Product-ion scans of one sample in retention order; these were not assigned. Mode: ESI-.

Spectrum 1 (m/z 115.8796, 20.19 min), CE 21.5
| m/z | intensità |
| ----- | ----- |
| 99.9243 | 999 |

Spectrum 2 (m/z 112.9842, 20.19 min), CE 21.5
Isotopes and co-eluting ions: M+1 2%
| m/z | intensità |
| ----- | ----- |
| 68.9942 | 999 |
| 112.9842 | 90 |

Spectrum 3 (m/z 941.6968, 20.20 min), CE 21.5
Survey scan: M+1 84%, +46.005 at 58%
| m/z | intensità |
| ----- | ----- |
| 163.0325 | 999 |
| 941.6970 | 41 |

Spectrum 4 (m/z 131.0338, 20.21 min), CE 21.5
| m/z | intensità |
| ----- | ----- |
| 85.0644 | 78 |
| 87.0438 | 200 |
| 89.8849 | 33 |
| 98.9377 | 70 |
| 99.9245 | 298 |
| 113.9249 | 999 |
| 131.0337 | 84 |

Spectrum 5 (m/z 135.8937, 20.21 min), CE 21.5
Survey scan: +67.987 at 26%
| m/z | intensità |
| ----- | ----- |
| 51.3069 | 49 |
| 58.2173 | 50 |
| 59.0082 | 48 |
| 69.4842 | 48 |
| 71.1251 | 113 |
| 71.1293 | 182 |
| 85.2094 | 49 |
| 85.4456 | 44 |
| 93.0331 | 96 |
| 99.6263 | 51 |
| 135.8935 | 999 |

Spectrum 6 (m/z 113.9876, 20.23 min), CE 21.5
| m/z | intensità |
| ----- | ----- |
| 57.0330 | 21 |
| 59.0486 | 23 |
| 68.9943 | 999 |
| 69.9976 | 880 |
| 97.9298 | 318 |
| 113.9877 | 191 |

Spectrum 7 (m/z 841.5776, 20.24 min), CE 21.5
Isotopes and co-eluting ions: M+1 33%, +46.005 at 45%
| m/z | intensità |
| ----- | ----- |
| 69.9511 | 258 |
| 139.8984 | 25 |
| 147.0552 | 23 |
| 163.0325 | 530 |
| 238.2641 | 24 |
| 245.0374 | 30 |
| 245.0753 | 999 |
| 245.1012 | 38 |
| 255.2326 | 71 |
| 273.0703 | 68 |
| 532.9392 | 28 |
| 823.5645 | 81 |
| 841.5789 | 113 |

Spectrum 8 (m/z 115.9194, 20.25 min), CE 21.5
| m/z | intensità |
| ----- | ----- |
| 70.1557 | 28 |
| 99.9243 | 119 |
| 115.9194 | 999 |

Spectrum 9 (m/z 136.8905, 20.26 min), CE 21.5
| m/z | intensità |
| ----- | ----- |
| 93.0331 | 241 |
| 99.9259 | 15 |
| 136.8906 | 999 |

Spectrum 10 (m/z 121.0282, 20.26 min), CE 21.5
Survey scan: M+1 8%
| m/z | intensità |
| ----- | ----- |
| 52.1620 | 28 |
| 63.4431 | 26 |
| 69.5782 | 443 |
| 88.2264 | 36 |
| 97.2688 | 31 |
| 121.0282 | 999 |

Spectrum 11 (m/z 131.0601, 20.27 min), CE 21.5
| m/z | intensità |
| ----- | ----- |
| 85.0644 | 58 |
| 87.0438 | 169 |
| 88.1154 | 31 |
| 98.9375 | 69 |
| 99.9244 | 285 |
| 113.9248 | 879 |
| 131.0603 | 999 |

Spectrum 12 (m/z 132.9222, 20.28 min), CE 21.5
| m/z | intensità |
| ----- | ----- |
| 100.9323 | 92 |
| 115.9194 | 999 |
| 116.9197 | 48 |
| 132.9223 | 198 |

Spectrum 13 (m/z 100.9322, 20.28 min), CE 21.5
| m/z | intensità |
| ----- | ----- |
| 70.8973 | 18 |
| 100.9322 | 999 |

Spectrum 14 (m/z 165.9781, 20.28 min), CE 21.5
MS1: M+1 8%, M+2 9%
| m/z | intensità |
| ----- | ----- |
| 57.9742 | 5 |
| 134.0057 | 11 |
| 165.9781 | 999 |

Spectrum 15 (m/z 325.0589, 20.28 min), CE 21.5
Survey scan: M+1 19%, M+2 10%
| m/z | intensità |
| ----- | ----- |
| 161.0169 | 10 |
| 162.0246 | 295 |
| 163.0325 | 141 |
| 175.8651 | 9 |
| 293.0856 | 8 |
| 325.0589 | 999 |

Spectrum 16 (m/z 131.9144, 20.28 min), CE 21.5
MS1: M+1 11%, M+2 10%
| m/z | intensità |
| ----- | ----- |
| 99.9243 | 77 |
| 100.9323 | 72 |
| 115.9194 | 999 |

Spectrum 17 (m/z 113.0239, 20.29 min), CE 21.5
| m/z | intensità |
| ----- | ----- |
| 68.9943 | 999 |

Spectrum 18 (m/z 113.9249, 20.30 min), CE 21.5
| m/z | intensità |
| ----- | ----- |
| 57.0330 | 11 |
| 59.0487 | 12 |
| 68.9943 | 442 |
| 69.9976 | 373 |
| 97.9299 | 116 |
| 113.9249 | 999 |

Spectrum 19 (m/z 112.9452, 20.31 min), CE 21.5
| m/z | intensità |
| ----- | ----- |
| 68.9943 | 999 |

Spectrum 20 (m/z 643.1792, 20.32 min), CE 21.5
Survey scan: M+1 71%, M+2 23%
| m/z | intensità |
| ----- | ----- |
| 57.8899 | 28 |
| 67.9311 | 28 |
| 100.9324 | 166 |
| 115.9194 | 503 |
| 158.9744 | 999 |
| 163.0324 | 146 |
| 164.0361 | 40 |
| 165.0275 | 30 |
| 245.0750 | 77 |
| 246.0774 | 38 |
| 361.2034 | 36 |
| 612.3961 | 32 |
| 614.4769 | 38 |

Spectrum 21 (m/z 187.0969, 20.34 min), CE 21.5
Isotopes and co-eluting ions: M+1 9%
| m/z | intensità |
| ----- | ----- |
| 59.0122 | 27 |
| 99.9244 | 63 |
| 115.9200 | 49 |
| 116.9271 | 23 |
| 125.0959 | 414 |
| 126.0993 | 43 |
| 142.8969 | 214 |
| 143.8979 | 253 |
| 158.8920 | 310 |
| 159.8928 | 385 |
| 187.0970 | 999 |

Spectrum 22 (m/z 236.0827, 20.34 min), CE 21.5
| m/z | intensità |
| ----- | ----- |
| 53.9191 | 75 |
| 91.9300 | 280 |
| 103.9191 | 173 |
| 107.9251 | 135 |
| 112.9843 | 71 |
| 145.9294 | 83 |
| 174.0089 | 301 |
| 176.0247 | 702 |
| 178.0401 | 999 |
| 179.0173 | 71 |
| 190.9285 | 74 |
| 203.9401 | 130 |
| 204.9398 | 115 |
| 236.0827 | 269 |

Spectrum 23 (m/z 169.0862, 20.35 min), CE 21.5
| m/z | intensità |
| ----- | ----- |
| 71.0489 | 85 |
| 82.0357 | 64 |
| 82.9052 | 73 |
| 97.0645 | 110 |
| 125.0599 | 143 |
| 125.0959 | 999 |
| 169.0867 | 346 |

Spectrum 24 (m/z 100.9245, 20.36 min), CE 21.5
| m/z | intensità |
| ----- | ----- |
| 99.9244 | 286 |
| 100.8974 | 6 |
| 100.9247 | 294 |
| 100.9322 | 999 |
| 100.9634 | 6 |

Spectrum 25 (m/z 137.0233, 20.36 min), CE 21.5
| m/z | intensità |
| ----- | ----- |
| 93.0332 | 999 |
| 131.1245 | 60 |
| 137.0234 | 887 |

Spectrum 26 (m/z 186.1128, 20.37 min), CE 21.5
| m/z | intensità |
| ----- | ----- |
| 76.0904 | 37 |
| 80.9306 | 34 |
| 108.8608 | 35 |
| 125.0960 | 630 |
| 139.8876 | 47 |
| 142.8970 | 252 |
| 158.8918 | 420 |
| 186.1127 | 999 |

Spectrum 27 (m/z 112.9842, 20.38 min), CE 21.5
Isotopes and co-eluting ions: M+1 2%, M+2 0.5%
| m/z | intensità |
| ----- | ----- |
| 68.9943 | 999 |
| 112.9842 | 96 |

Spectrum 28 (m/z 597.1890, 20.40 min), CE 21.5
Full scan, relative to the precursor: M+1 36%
| m/z | intensità |
| ----- | ----- |
| 61.9952 | 40 |
| 64.8866 | 66 |
| 85.9705 | 46 |
| 100.1032 | 48 |
| 100.9320 | 150 |
| 112.9840 | 167 |
| 115.9193 | 440 |
| 158.9745 | 999 |
| 163.0329 | 63 |
| 236.8626 | 49 |
| 351.0926 | 53 |
| 363.2385 | 63 |
| 400.1147 | 62 |
| 567.7562 | 54 |

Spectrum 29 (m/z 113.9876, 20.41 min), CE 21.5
| m/z | intensità |
| ----- | ----- |
| 56.0282 | 22 |
| 59.0487 | 37 |
| 68.9943 | 999 |
| 69.9976 | 940 |
| 97.9299 | 439 |
| 113.9877 | 186 |

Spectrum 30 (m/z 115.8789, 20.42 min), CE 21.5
| m/z | intensità |
| ----- | ----- |
| 71.1016 | 94 |
| 99.9244 | 999 |
| 115.8803 | 57 |

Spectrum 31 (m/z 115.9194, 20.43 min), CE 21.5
| m/z | intensità |
| ----- | ----- |
| 99.9243 | 120 |
| 115.9194 | 999 |

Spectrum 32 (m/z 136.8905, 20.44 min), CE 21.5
| m/z | intensità |
| ----- | ----- |
| 93.0331 | 134 |
| 130.1514 | 9 |
| 136.8906 | 999 |

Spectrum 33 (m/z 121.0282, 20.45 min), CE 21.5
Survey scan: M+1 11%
| m/z | intensità |
| ----- | ----- |
| 63.0193 | 30 |
| 78.0117 | 28 |
| 87.8657 | 25 |
| 94.0281 | 46 |
| 121.0282 | 999 |

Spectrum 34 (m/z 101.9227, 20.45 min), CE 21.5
| m/z | intensità |
| ----- | ----- |
| 99.9244 | 923 |
| 101.9227 | 999 |

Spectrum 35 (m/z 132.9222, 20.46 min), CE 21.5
| m/z | intensità |
| ----- | ----- |
| 100.9322 | 93 |
| 115.9194 | 999 |
| 116.9195 | 44 |
| 132.9222 | 203 |

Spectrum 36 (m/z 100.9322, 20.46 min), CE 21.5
| m/z | intensità |
| ----- | ----- |
| 99.9244 | 247 |
| 100.9246 | 261 |
| 100.9321 | 999 |
| 100.9665 | 6 |

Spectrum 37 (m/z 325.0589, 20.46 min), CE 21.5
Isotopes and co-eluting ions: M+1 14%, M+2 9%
| m/z | intensità |
| ----- | ----- |
| 70.8961 | 7 |
| 161.0168 | 11 |
| 162.0247 | 303 |
| 163.0325 | 154 |
| 325.0588 | 999 |

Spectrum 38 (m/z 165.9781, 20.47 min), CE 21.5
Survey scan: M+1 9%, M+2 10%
| m/z | intensità |
| ----- | ----- |
| 57.9745 | 7 |
| 134.0059 | 9 |
| 165.9781 | 999 |

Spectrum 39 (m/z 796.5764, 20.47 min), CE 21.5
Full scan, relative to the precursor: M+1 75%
| m/z | intensità |
| ----- | ----- |
| 100.9322 | 156 |
| 115.9194 | 408 |
| 158.9745 | 999 |
| 277.2177 | 42 |
| 796.5833 | 26 |

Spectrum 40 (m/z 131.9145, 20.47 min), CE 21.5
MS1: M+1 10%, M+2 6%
| m/z | intensità |
| ----- | ----- |
| 99.9243 | 74 |
| 100.9322 | 57 |
| 115.9194 | 999 |

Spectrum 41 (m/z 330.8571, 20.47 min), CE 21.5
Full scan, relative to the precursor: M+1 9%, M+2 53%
| m/z | intensità |
| ----- | ----- |
| 71.0302 | 89 |
| 156.8934 | 31 |
| 163.0328 | 29 |
| 239.8172 | 72 |
| 240.8250 | 999 |
| 303.1922 | 22 |

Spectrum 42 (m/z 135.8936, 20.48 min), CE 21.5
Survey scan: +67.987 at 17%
| m/z | intensità |
| ----- | ----- |
| 70.9934 | 46 |
| 70.9976 | 114 |
| 93.0336 | 34 |
| 135.8936 | 999 |

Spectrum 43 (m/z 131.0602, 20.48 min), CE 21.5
| m/z | intensità |
| ----- | ----- |
| 59.9285 | 24 |
| 70.9774 | 48 |
| 70.9817 | 111 |
| 85.0406 | 26 |
| 85.0645 | 42 |
| 87.0436 | 162 |
| 98.9377 | 40 |
| 99.9242 | 275 |
| 113.9249 | 999 |
| 121.0729 | 26 |
| 131.0604 | 753 |

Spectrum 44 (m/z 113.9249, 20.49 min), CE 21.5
| m/z | intensità |
| ----- | ----- |
| 68.9943 | 189 |
| 69.9976 | 178 |
| 71.0472 | 37 |
| 97.9299 | 118 |
| 113.9249 | 999 |

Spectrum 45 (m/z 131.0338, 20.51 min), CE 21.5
| m/z | intensità |
| ----- | ----- |
| 70.8920 | 134 |
| 70.8956 | 30 |
| 85.0642 | 38 |
| 87.0436 | 173 |
| 98.9378 | 57 |
| 99.9244 | 331 |
| 113.9249 | 999 |
| 131.0338 | 52 |

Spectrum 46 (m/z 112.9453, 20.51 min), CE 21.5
| m/z | intensità |
| ----- | ----- |
| 68.9943 | 999 |

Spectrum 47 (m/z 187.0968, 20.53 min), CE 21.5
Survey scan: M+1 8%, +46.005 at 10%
| m/z | intensità |
| ----- | ----- |
| 99.9244 | 49 |
| 103.1149 | 25 |
| 104.0388 | 26 |
| 111.1464 | 26 |
| 115.9195 | 25 |
| 116.9270 | 25 |
| 125.0959 | 515 |
| 126.0993 | 43 |
| 142.8970 | 298 |
| 143.0705 | 38 |
| 143.8976 | 394 |
| 158.8921 | 483 |
| 159.8929 | 688 |
| 187.0969 | 999 |

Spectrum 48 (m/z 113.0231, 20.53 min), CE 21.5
| m/z | intensità |
| ----- | ----- |
| 68.9188 | 41 |
| 68.9943 | 999 |

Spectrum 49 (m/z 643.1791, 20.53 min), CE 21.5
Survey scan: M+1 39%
| m/z | intensità |
| ----- | ----- |
| 65.0220 | 28 |
| 100.9321 | 174 |
| 115.9194 | 497 |
| 146.0694 | 28 |
| 157.9999 | 36 |
| 158.9745 | 999 |
| 163.0314 | 54 |
| 213.8345 | 30 |
| 237.0374 | 31 |
| 508.2960 | 34 |

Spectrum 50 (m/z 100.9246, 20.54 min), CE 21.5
| m/z | intensità |
| ----- | ----- |
| 99.9244 | 261 |
| 100.8978 | 6 |
| 100.9247 | 274 |
| 100.9322 | 999 |
| 100.9634 | 6 |

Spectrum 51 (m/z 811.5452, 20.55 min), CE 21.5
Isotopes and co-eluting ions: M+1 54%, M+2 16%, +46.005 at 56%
| m/z | intensità |
| ----- | ----- |
| 163.0326 | 999 |
| 545.2849 | 154 |
| 811.5490 | 35 |

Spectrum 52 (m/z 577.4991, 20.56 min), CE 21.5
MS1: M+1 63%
| m/z | intensità |
| ----- | ----- |
| 177.2302 | 8 |
| 307.3336 | 8 |
| 416.7239 | 9 |
| 525.5503 | 9 |
| 577.4988 | 999 |

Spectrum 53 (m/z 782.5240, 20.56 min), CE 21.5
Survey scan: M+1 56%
| m/z | intensità |
| ----- | ----- |
| 55.0352 | 40 |
| 62.0418 | 52 |
| 68.9229 | 404 |
| 68.9270 | 999 |
| 100.9323 | 251 |
| 112.9840 | 85 |
| 115.9194 | 618 |
| 123.8684 | 46 |
| 144.9223 | 794 |
| 144.9587 | 79 |
| 175.8284 | 56 |
| 409.4065 | 50 |
| 451.4459 | 48 |
| 762.5699 | 52 |

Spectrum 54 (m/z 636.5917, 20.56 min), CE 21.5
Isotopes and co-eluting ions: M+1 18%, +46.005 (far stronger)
| m/z | intensità |
| ----- | ----- |
| 253.2182 | 8 |
| 265.2173 | 112 |
| 267.8597 | 6 |
| 314.2727 | 7 |
| 338.3438 | 24 |
| 339.3269 | 107 |
| 380.3562 | 13 |
| 382.3692 | 128 |
| 394.3691 | 159 |
| 394.4165 | 10 |
| 600.5725 | 29 |
| 604.5677 | 23 |
| 618.5847 | 22 |
| 636.5951 | 999 |

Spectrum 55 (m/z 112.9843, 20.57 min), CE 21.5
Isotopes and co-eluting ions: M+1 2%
| m/z | intensità |
| ----- | ----- |
| 68.9942 | 999 |
| 112.9842 | 92 |

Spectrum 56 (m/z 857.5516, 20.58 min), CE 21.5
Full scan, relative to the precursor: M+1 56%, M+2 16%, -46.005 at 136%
| m/z | intensità |
| ----- | ----- |
| 70.9478 | 97 |
| 163.0325 | 999 |
| 283.6903 | 20 |
| 360.3912 | 20 |
| 545.2841 | 388 |
| 770.5737 | 23 |
| 811.5472 | 173 |

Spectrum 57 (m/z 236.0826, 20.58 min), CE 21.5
| m/z | intensità |
| ----- | ----- |
| 75.9023 | 72 |
| 91.9299 | 243 |
| 103.9188 | 223 |
| 133.9773 | 83 |
| 146.9348 | 70 |
| 174.0088 | 214 |
| 175.1785 | 69 |
| 176.0244 | 768 |
| 178.0403 | 999 |
| 190.9297 | 68 |
| 203.9413 | 88 |
| 204.9400 | 108 |
| 206.1014 | 67 |
| 236.0836 | 177 |

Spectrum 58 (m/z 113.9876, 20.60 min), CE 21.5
| m/z | intensità |
| ----- | ----- |
| 57.0331 | 26 |
| 59.0485 | 24 |
| 68.9942 | 999 |
| 69.9976 | 897 |
| 97.9299 | 345 |
| 108.9825 | 20 |
| 113.9877 | 162 |

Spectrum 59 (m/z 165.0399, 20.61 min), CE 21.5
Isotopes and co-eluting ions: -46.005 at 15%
| m/z | intensità |
| ----- | ----- |
| 54.0167 | 42 |
| 57.9744 | 67 |
| 85.0699 | 38 |
| 121.0283 | 208 |
| 149.0084 | 999 |
| 165.0404 | 702 |

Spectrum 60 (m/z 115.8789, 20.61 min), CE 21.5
| m/z | intensità |
| ----- | ----- |
| 70.1116 | 153 |
| 99.9243 | 999 |

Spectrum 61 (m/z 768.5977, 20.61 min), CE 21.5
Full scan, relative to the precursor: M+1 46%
| m/z | intensità |
| ----- | ----- |
| 68.9943 | 113 |
| 112.9843 | 999 |

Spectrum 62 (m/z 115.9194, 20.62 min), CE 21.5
| m/z | intensità |
| ----- | ----- |
| 99.9243 | 128 |
| 100.9250 | 5 |
| 115.9193 | 999 |

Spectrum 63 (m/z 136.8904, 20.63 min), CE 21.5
| m/z | intensità |
| ----- | ----- |
| 69.9022 | 13 |
| 78.8954 | 12 |
| 93.0332 | 176 |
| 109.0282 | 13 |
| 136.8906 | 999 |

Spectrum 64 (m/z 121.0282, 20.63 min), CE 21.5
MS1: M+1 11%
| m/z | intensità |
| ----- | ----- |
| 78.0586 | 34 |
| 121.0282 | 999 |

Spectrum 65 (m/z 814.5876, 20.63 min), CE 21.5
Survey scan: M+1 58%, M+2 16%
| m/z | intensità |
| ----- | ----- |
| 100.9322 | 143 |
| 115.9194 | 346 |
| 158.9745 | 999 |
| 163.0325 | 320 |
| 164.0362 | 159 |
| 165.0281 | 309 |
| 166.0317 | 72 |
| 546.2859 | 29 |
| 547.2877 | 61 |
| 548.2890 | 63 |

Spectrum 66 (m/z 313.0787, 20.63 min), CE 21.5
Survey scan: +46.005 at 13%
| m/z | intensità |
| ----- | ----- |
| 75.0072 | 216 |
| 91.0206 | 999 |
| 219.2539 | 75 |
| 221.8751 | 32 |
| 236.8063 | 32 |
| 270.9288 | 33 |
| 274.0360 | 30 |
| 297.0460 | 71 |

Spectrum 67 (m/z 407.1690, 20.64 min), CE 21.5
| m/z | intensità |
| ----- | ----- |
| 70.0287 | 226 |
| 70.0331 | 311 |
| 99.0326 | 54 |
| 112.9843 | 999 |
| 176.2063 | 63 |
| 374.0035 | 75 |

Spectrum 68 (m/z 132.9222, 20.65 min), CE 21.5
| m/z | intensità |
| ----- | ----- |
| 100.9322 | 103 |
| 115.9194 | 999 |
| 116.9195 | 45 |
| 132.9222 | 193 |

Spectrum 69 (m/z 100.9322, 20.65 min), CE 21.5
| m/z | intensità |
| ----- | ----- |
| 70.8980 | 17 |
| 100.9322 | 999 |

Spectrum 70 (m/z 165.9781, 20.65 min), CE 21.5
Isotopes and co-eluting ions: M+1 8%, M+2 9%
| m/z | intensità |
| ----- | ----- |
| 57.9743 | 5 |
| 134.0055 | 10 |
| 150.0085 | 7 |
| 165.9781 | 999 |

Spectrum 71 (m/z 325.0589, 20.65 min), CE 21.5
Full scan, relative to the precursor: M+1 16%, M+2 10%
| m/z | intensità |
| ----- | ----- |
| 161.0166 | 10 |
| 162.0247 | 293 |
| 163.0325 | 142 |
| 293.0880 | 6 |
| 325.0589 | 999 |

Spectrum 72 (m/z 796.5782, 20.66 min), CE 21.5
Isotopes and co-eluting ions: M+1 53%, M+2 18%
| m/z | intensità |
| ----- | ----- |
| 100.9323 | 148 |
| 115.9194 | 409 |
| 158.9745 | 999 |
| 219.1288 | 41 |
| 494.5400 | 21 |
| 732.7125 | 21 |

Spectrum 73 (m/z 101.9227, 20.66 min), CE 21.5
| m/z | intensità |
| ----- | ----- |
| 99.9244 | 995 |
| 101.9227 | 999 |

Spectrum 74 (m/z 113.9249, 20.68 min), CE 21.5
| m/z | intensità |
| ----- | ----- |
| 59.0486 | 10 |
| 68.9942 | 353 |
| 69.9976 | 306 |
| 97.9299 | 125 |
| 113.9249 | 999 |

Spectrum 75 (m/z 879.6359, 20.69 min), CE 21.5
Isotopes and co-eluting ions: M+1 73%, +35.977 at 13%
| m/z | intensità |
| ----- | ----- |
| 91.0898 | 309 |
| 184.0562 | 411 |
| 193.0647 | 315 |
| 351.1444 | 370 |
| 570.0024 | 477 |
| 575.6878 | 392 |
| 843.6797 | 999 |
| 879.6475 | 427 |

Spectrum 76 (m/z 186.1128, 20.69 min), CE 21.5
| m/z | intensità |
| ----- | ----- |
| 57.8881 | 33 |
| 73.8790 | 36 |
| 117.1557 | 37 |
| 125.0959 | 644 |
| 139.8880 | 55 |
| 142.8969 | 217 |
| 158.8919 | 358 |
| 169.0883 | 34 |
| 186.1126 | 999 |

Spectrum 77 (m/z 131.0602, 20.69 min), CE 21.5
| m/z | intensità |
| ----- | ----- |
| 85.0643 | 88 |
| 87.0436 | 197 |
| 98.9381 | 52 |
| 99.9245 | 293 |
| 113.9249 | 905 |
| 131.0604 | 999 |

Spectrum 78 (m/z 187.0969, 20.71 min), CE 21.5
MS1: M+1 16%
| m/z | intensità |
| ----- | ----- |
| 55.0542 | 20 |
| 59.0124 | 27 |
| 115.9192 | 38 |
| 116.9270 | 24 |
| 125.0959 | 541 |
| 141.1282 | 27 |
| 142.8971 | 157 |
| 143.8981 | 231 |
| 158.8922 | 298 |
| 159.8929 | 362 |
| 169.0864 | 27 |
| 187.0970 | 999 |

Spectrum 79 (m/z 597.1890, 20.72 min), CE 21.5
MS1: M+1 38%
| m/z | intensità |
| ----- | ----- |
| 79.9991 | 45 |
| 100.9323 | 197 |
| 112.9843 | 125 |
| 115.9194 | 451 |
| 158.9745 | 999 |
| 225.2375 | 55 |
| 240.2895 | 49 |
| 256.8592 | 52 |
| 320.8935 | 54 |
| 390.7964 | 55 |

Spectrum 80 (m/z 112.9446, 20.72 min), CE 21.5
| m/z | intensità |
| ----- | ----- |
| 68.9943 | 999 |

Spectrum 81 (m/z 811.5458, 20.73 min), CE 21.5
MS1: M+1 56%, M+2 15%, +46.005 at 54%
| m/z | intensità |
| ----- | ----- |
| 163.0325 | 999 |
| 545.2844 | 139 |
| 811.5454 | 39 |

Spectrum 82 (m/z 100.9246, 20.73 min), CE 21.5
| m/z | intensità |
| ----- | ----- |
| 83.9291 | 19 |
| 100.9246 | 999 |

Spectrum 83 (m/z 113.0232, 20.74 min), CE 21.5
| m/z | intensità |
| ----- | ----- |
| 68.9942 | 999 |

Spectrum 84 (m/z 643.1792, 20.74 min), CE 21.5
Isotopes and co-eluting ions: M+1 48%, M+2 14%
| m/z | intensità |
| ----- | ----- |
| 83.9955 | 34 |
| 100.9322 | 181 |
| 115.9195 | 522 |
| 158.9745 | 999 |
| 315.7821 | 36 |
| 455.8778 | 42 |

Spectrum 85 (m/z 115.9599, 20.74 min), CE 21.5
| m/z | intensità |
| ----- | ----- |
| 70.5958 | 122 |
| 99.9244 | 999 |

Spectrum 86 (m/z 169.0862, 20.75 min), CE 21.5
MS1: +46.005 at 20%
| m/z | intensità |
| ----- | ----- |
| 97.0643 | 141 |
| 125.0597 | 103 |
| 125.0957 | 999 |
| 169.0861 | 372 |

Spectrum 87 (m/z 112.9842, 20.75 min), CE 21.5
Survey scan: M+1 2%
| m/z | intensità |
| ----- | ----- |
| 68.9943 | 999 |
| 112.9842 | 91 |

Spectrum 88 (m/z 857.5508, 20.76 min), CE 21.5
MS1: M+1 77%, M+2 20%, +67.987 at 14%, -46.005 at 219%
| m/z | intensità |
| ----- | ----- |
| 105.0650 | 34 |
| 143.0253 | 38 |
| 163.0325 | 999 |
| 228.9012 | 37 |
| 245.0694 | 34 |
| 432.2054 | 36 |
| 457.2833 | 42 |
| 490.3413 | 70 |
| 545.2858 | 310 |
| 749.7078 | 36 |
| 770.5828 | 84 |
| 811.5432 | 271 |

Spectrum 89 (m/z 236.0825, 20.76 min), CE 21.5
| m/z | intensità |
| ----- | ----- |
| 71.0803 | 72 |
| 91.9300 | 214 |
| 103.9189 | 304 |
| 145.9295 | 112 |
| 174.0089 | 245 |
| 176.0243 | 797 |
| 178.0401 | 999 |
| 203.9407 | 189 |
| 204.9407 | 125 |
| 236.0833 | 238 |

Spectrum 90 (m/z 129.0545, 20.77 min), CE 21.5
| m/z | intensità |
| ----- | ----- |
| 84.8717 | 307 |
| 84.9369 | 518 |
| 85.0279 | 676 |
| 99.9242 | 999 |
| 129.0554 | 342 |

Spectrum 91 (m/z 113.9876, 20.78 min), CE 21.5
| m/z | intensità |
| ----- | ----- |
| 59.0486 | 38 |
| 68.9943 | 999 |
| 69.9976 | 871 |
| 97.9299 | 324 |
| 113.9876 | 190 |

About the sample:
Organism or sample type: Solanum lycopersicum
MS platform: Thermo Q Exactive Plus Orbitrap
Preparation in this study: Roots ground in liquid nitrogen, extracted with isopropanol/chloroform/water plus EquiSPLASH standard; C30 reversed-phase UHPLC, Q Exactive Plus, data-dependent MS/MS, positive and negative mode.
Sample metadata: strain: Moneymaker; treatment: control (no waterlogging); method: C30 reversed phase, negative mode; extract: isopropanol/chloroform/methanol lipid extraction; material: roots
Project: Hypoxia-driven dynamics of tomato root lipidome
